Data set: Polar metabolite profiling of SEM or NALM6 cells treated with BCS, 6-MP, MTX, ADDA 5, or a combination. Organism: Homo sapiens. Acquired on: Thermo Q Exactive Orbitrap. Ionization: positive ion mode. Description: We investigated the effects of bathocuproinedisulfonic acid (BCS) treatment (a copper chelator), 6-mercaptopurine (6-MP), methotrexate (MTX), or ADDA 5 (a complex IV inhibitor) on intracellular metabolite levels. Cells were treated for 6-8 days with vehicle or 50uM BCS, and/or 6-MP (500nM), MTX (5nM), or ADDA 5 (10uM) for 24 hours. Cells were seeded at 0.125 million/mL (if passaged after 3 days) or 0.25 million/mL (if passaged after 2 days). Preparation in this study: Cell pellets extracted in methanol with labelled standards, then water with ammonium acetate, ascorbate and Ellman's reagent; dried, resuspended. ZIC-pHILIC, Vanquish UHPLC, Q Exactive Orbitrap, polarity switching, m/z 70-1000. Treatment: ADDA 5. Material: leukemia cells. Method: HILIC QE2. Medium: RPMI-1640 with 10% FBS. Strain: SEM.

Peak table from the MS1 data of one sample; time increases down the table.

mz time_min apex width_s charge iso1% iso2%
221.092 2.49 7.3e5 6 - - -
129.102 2.49 7.0e5 10 - - -
420.331 2.49 6.7e5 7 - - -
208.108 2.49 6.7e5 7 - - -
119.060 2.49 6.6e5 9 - - -
211.119 2.49 6.6e5 7 - - -
207.124 2.49 6.4e5 7 - - -
217.119 2.49 6.3e5 16 - - -
249.086 2.49 6.0e5 12 - - -
180.088 2.49 5.9e5 6 - - -
223.119 2.49 5.8e5 12 - - -
221.103 2.49 5.8e5 6 - - -
158.154 2.49 5.6e5 9 - - -
341.097 2.49 5.6e5 12 - - -
181.072 2.49 5.6e5 10 - - -
189.113 2.49 5.4e5 13 - - -
153.066 2.49 5.3e5 7 - - -
224.114 2.49 5.2e5 6 - - -
143.081 2.49 5.2e5 7 - - -
232.119 2.49 5.2e5 12 - - -
192.088 2.49 5.1e5 6 - - -
193.078 2.49 5.1e5 10 - - -
180.113 2.49 5.0e5 6 - - -
221.055 2.49 4.8e5 9 - - -
165.066 2.49 4.8e5 9 - - -
255.061 2.49 4.7e5 10 - - -
205.108 2.49 4.7e5 6 - - -
87.399 2.49 4.7e5 12 - - -
233.114 2.49 4.7e5 12 - - -
266.113 2.49 4.5e5 10 - - -
245.114 2.49 4.5e5 12 - - -
182.104 2.49 4.4e5 9 - - -
176.082 2.49 4.3e5 6 - - -
102.055 2.49 4.3e5 15 - - -
214.108 2.49 4.3e5 10 - - -
404.075 2.49 4.2e5 12 - - -
194.092 2.49 4.2e5 9 - - -
171.087 2.49 4.2e5 21 - - -
238.129 2.49 4.1e5 9 - - -
151.061 2.49 4.0e5 7 - - -
